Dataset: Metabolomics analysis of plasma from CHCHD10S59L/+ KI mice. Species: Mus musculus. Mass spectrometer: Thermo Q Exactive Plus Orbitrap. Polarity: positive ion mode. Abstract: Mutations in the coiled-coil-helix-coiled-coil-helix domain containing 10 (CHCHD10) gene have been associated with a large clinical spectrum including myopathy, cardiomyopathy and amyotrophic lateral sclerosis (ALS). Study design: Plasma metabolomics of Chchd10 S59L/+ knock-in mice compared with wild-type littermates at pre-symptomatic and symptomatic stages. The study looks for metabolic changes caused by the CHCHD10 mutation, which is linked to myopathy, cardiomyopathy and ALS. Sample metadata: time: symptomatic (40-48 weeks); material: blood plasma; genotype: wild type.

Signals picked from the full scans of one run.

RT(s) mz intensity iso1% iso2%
79 194.154 4.7e5 - -
79 186.113 4.4e5 - -
79 150.128 4.4e5 - -
79 338.170 4.2e5 - -
80 350.232 1.2e6 - -
80 407.338 1.1e6 - -
80 252.089 7.4e5 - -
80 185.165 6.9e5 - -
80 405.192 6.9e5 - -
80 252.160 6.9e5 - -
80 243.088 6.4e5 - -
80 238.181 6.2e5 - -
80 375.184 5.0e5 - -
80 178.100 4.8e5 - -
80 249.185 4.7e5 - -
80 188.071 4.3e5 - -
80 298.166 3.8e5 - -
80 516.391 1.6e6 30 -
80 266.174 1.3e6 - -
80 342.228 9.9e5 - -
80 157.123 9.4e5 - -
80 282.207 7.4e5 - -
80 224.165 7.1e5 - -
80 207.102 5.5e5 - -
80 157.142 5.1e5 - -
80 469.400 4.1e5 - -
80 324.218 2.3e6 - -
80 306.207 2.3e6 21 -
80 562.327 1.5e6 41 -
80 524.453 1.1e6 - -
80 230.176 1.1e6 - -
80 451.391 9.1e5 - -
80 305.187 9.0e5 - -
80 233.075 8.1e5 - -
80 177.047 7.2e5 - -
80 223.053 6.9e5 - -
80 145.076 6.5e5 - -
80 463.354 6.4e5 - -
80 301.156 6.3e5 - -
80 436.364 5.5e5 - -
80 523.305 5.4e5 - -
80 530.406 5.4e5 - -
80 767.552 5.1e5 - -
80 235.133 5.0e5 - -
80 256.155 4.9e5 - -
80 141.959 4.9e5 - -
80 101.060 4.9e5 - -
80 357.174 4.5e5 - -
80 281.187 4.4e5 - -
81 499.376 1.8e6 30 -
81 453.407 1.6e6 31 -
81 256.191 1.4e6 - -
81 207.138 8.2e5 - -
81 201.106 8.0e5 - -
81 270.071 7.1e5 - -
81 485.348 6.9e5 - -
81 322.202 6.6e5 - -
81 173.097 6.0e5 - -
81 489.367 6.0e5 - -
81 340.213 5.2e5 - -
81 352.248 5.2e5 - -
81 197.118 4.7e5 - -
81 288.254 4.4e5 - -
81 151.112 2.3e6 - -
81 268.074 1.8e6 - -
81 461.373 1.3e6 - -
81 321.218 1.2e6 - -
81 166.123 7.4e5 - -
81 348.216 7.2e5 - -
81 242.139 5.6e5 - -
81 192.139 5.5e5 - -
81 221.118 5.3e5 - -
81 125.060 3.8e5 - -
81 521.358 3.7e5 - -
81 145.101 2.1e6 - -
81 209.118 2.0e6 - -
81 242.176 1.8e6 - -
81 467.386 1.8e6 - -
81 214.144 1.5e6 - -
81 203.128 1.4e6 - -
81 187.133 1.3e6 - -
81 379.179 1.3e6 - -
81 185.118 1.1e6 - -
81 179.107 9.6e5 - -
81 301.119 9.2e5 - -
81 211.133 9.1e5 - -
81 229.144 5.6e5 - -
81 709.510 4.7e5 - -
81 223.133 4.6e5 - -
81 160.133 4.3e5 - -
81 280.154 4.2e5 - -
81 110.097 4.0e5 - -
81 129.070 3.9e5 - -
81 168.139 2.0e6 - -
81 353.317 1.3e6 - -
81 180.139 1.1e6 - -
81 483.381 9.1e5 - -
81 164.144 8.3e5 - -
81 251.201 8.3e5 - -
81 74.097 6.5e5 - -
81 423.359 5.3e5 - -
82 496.422 2.1e6 28 -
82 465.369 1.5e6 34 -
82 220.131 1.4e6 - -
82 224.127 8.9e5 - -
82 455.386 8.8e5 - -
82 217.192 8.7e5 - -
82 447.358 8.6e5 - -
82 586.379 7.7e5 - -
82 238.143 7.6e5 - -
82 469.365 6.7e5 - -
82 240.160 6.5e5 - -
82 271.202 6.1e5 - -
82 510.437 4.8e5 - -
82 345.182 4.5e5 - -
82 487.363 2.3e6 31 -
82 191.107 1.7e6 - -
82 409.343 1.5e6 - -
82 169.134 1.2e6 - -
82 234.147 6.4e5 - -
82 160.076 5.6e5 - -
82 453.370 2.0e6 46 -
82 330.265 1.9e6 - -
82 85.066 1.8e6 - -
82 167.107 1.6e6 - -
82 596.511 1.5e6 - -
82 65.039 1.1e6 - -
82 451.354 1.0e6 - -
82 435.359 1.0e6 - -
82 481.365 1.0e6 - -
82 151.097 7.7e5 - -
82 731.543 1.8e6 - -
82 330.247 9.3e5 - -
82 558.347 8.6e5 - -
82 325.286 8.2e5 - -
82 560.417 8.2e5 - -
82 227.128 7.4e5 - -
82 99.081 6.3e5 - -
82 279.171 6.0e5 - -
82 224.186 5.9e5 - -
82 113.060 5.6e5 - -
82 357.239 5.1e5 - -
82 739.033 5.0e5 - -
82 818.588 4.7e5 - -
82 272.186 4.2e5 - -
83 73.066 1.5e6 - -
83 761.064 9.4e5 - -
83 106.066 6.9e5 - -
83 395.328 6.5e5 - -
83 634.804 1.3e6 - -
83 80.050 1.0e6 - -
83 212.129 8.1e5 - -
83 586.436 2.0e6 - -
83 629.797 1.6e6 90 -
83 600.781 1.5e6 64 -
83 581.099 1.4e6 - -
83 537.731 1.3e6 75 -
83 833.610 1.3e6 88 -
83 819.594 1.2e6 80 -
83 562.086 1.2e6 - -
83 862.629 1.2e6 61 -
83 619.792 9.6e5 - -
83 678.829 9.1e5 - -
83 567.082 8.7e5 - -
83 544.294 7.9e5 - -
83 728.591 7.6e5 - -
83 551.356 7.6e5 - -
83 612.506 7.2e5 - -
83 683.836 6.7e5 - -
83 566.423 6.6e5 - -
83 605.447 6.5e5 - -
83 426.323 2.2e6 34 -
83 644.478 2.2e6 54 -
83 397.307 2.2e6 - -
83 557.079 2.2e6 92 -
83 159.102 2.1e6 - -
83 595.774 2.0e6 113 -
83 556.443 2.0e6 - -
83 614.485 1.7e6 - -
83 571.754 1.7e6 - -
83 576.427 1.6e6 109 -
83 782.578 1.6e6 124 -
83 615.122 1.6e6 - -
83 579.428 1.6e6 95 -
83 702.520 1.5e6 70 -
83 100.113 1.5e6 - -
83 811.597 1.5e6 113 -
83 171.115 1.4e6 - -
83 732.531 1.4e6 - -
83 791.075 1.3e6 52 -
83 826.602 1.3e6 86 -
83 681.496 1.3e6 106 -
83 115.055 1.3e6 - -
83 341.281 1.2e6 - -
83 668.492 1.2e6 - -
83 373.275 1.2e6 - -
83 760.562 1.2e6 - -
83 684.564 1.2e6 - -
83 540.448 1.2e6 - -
83 658.479 1.2e6 - -
